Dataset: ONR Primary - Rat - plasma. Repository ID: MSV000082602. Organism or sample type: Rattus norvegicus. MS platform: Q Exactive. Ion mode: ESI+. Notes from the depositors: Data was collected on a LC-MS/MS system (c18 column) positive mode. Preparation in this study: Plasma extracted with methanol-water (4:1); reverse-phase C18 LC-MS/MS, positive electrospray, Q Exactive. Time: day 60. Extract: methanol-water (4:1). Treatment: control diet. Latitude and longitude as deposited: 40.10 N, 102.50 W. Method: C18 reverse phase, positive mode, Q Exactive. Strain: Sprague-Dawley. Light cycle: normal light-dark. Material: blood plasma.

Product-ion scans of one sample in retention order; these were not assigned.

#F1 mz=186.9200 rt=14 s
[176.9383,9],[175.0314,100],[166.0260,17],[161.0340,4],[152.0288,10],[148.0443,9],[141.1019,4],[139.0389,38],[130.0337,7],[56.9653,11]

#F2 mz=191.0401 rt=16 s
[191.0402,100],[174.0138,1],[173.0297,23],[134.0186,1],[62.9821,5]

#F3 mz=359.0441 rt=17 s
[359.0437,100],[341.0335,2],[315.0534,5],[313.0375,2],[301.0378,12],[287.0586,17],[271.0636,2],[270.0509,2],[269.0482,51],[257.0482,8],[255.0326,8],[243.0327,2],[226.0063,3],[204.0243,13],[199.9905,18],[191.0403,4],[189.0612,3],[175.0455,2],[160.0345,3],[146.0188,4],[138.0526,5],[134.0187,4],[132.0031,9],[96.9219,3],[80.9480,2],[62.9821,9]

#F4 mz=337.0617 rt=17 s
[337.0614,100],[293.0728,1],[279.0560,16],[265.0648,1],[261.0457,3],[247.0661,7],[235.0666,2],[233.0508,6],[221.0876,6],[221.0524,2],[217.0559,7],[204.0243,29],[203.0765,16],[189.0608,2],[182.0425,2],[178.0087,6],[175.0453,9],[164.0295,5],[160.0346,4],[146.0188,6],[140.0680,5],[138.0525,8],[134.0188,1],[132.0031,18],[82.9449,1],[80.9480,3],[72.0810,1],[62.9821,4]

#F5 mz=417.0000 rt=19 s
[381.0256,100],[359.0446,9],[337.0342,6],[323.0200,6],[255.0327,9],[199.9906,25],[191.0398,7],[135.0029,16],[80.9481,11],[62.9821,8]

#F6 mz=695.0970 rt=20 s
[695.0926,7],[679.6899,6],[403.0075,23],[359.0437,100],[337.0620,71],[315.0801,7],[287.0559,8],[279.0580,5],[269.0474,20],[204.0243,23],[203.0762,8],[199.9901,9],[191.0401,4],[174.8005,5],[123.8346,5],[112.8952,5],[96.9216,7],[69.9786,4]

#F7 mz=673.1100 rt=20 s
[381.0251,33],[337.0618,100],[315.0791,63],[279.0563,5],[204.0241,10],[203.0765,7],[199.9903,10]

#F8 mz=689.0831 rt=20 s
[396.9911,12],[353.0355,18],[316.0829,6],[315.0793,100],[182.0422,5]

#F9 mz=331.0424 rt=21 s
[305.0649,35],[288.0569,5],[287.0546,100],[269.0442,37],[261.0758,16],[245.0450,5],[243.0651,73],[231.0649,8],[225.0546,67],[219.0656,5],[217.0859,10],[213.0545,7],[201.0541,10],[200.0235,7],[199.0753,23],[183.0439,5],[182.0334,5],[181.0648,7],[172.0280,7],[164.0229,14],[146.0130,5],[144.0330,7],[142.0173,9],[128.0020,5],[125.1073,10],[109.9914,6],[72.9601,6],[56.9653,44]

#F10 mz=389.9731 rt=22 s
[389.9734,36],[377.9729,3],[345.9833,48],[321.9831,30],[304.9804,13],[301.9930,53],[291.9725,100],[279.0032,44],[273.9622,36],[264.9615,8],[261.9976,6],[253.0246,17],[251.9930,13],[247.9831,4],[246.9505,7],[223.9609,8],[222.9516,14],[218.9563,14],[204.9408,18],[169.9250,3],[168.9171,3],[149.8985,15],[146.0188,46],[132.0031,74],[130.9954,10],[104.9922,11],[87.9770,7],[62.9821,8]

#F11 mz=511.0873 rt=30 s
[347.0110,3],[346.0093,78],[302.0191,100],[261.0150,3],[243.0064,11],[229.9983,4],[174.0085,9],[167.0891,4],[166.0862,78],[132.9455,5],[130.9658,4],[120.0807,96],[114.9350,8],[112.0994,78],[99.0921,4],[90.9477,9],[72.9374,5],[71.9295,4],[70.0655,4]

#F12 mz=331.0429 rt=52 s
[331.0476,45],[308.8987,11],[305.0653,40],[287.0547,100],[276.8742,7],[269.0446,40],[261.0762,8],[243.0648,84],[231.0654,7],[225.0549,64],[223.0364,5],[199.0751,25],[164.0229,9],[162.0078,6],[160.0280,7],[142.0174,7],[125.1078,10],[118.8619,6],[93.0982,5],[56.9652,50]
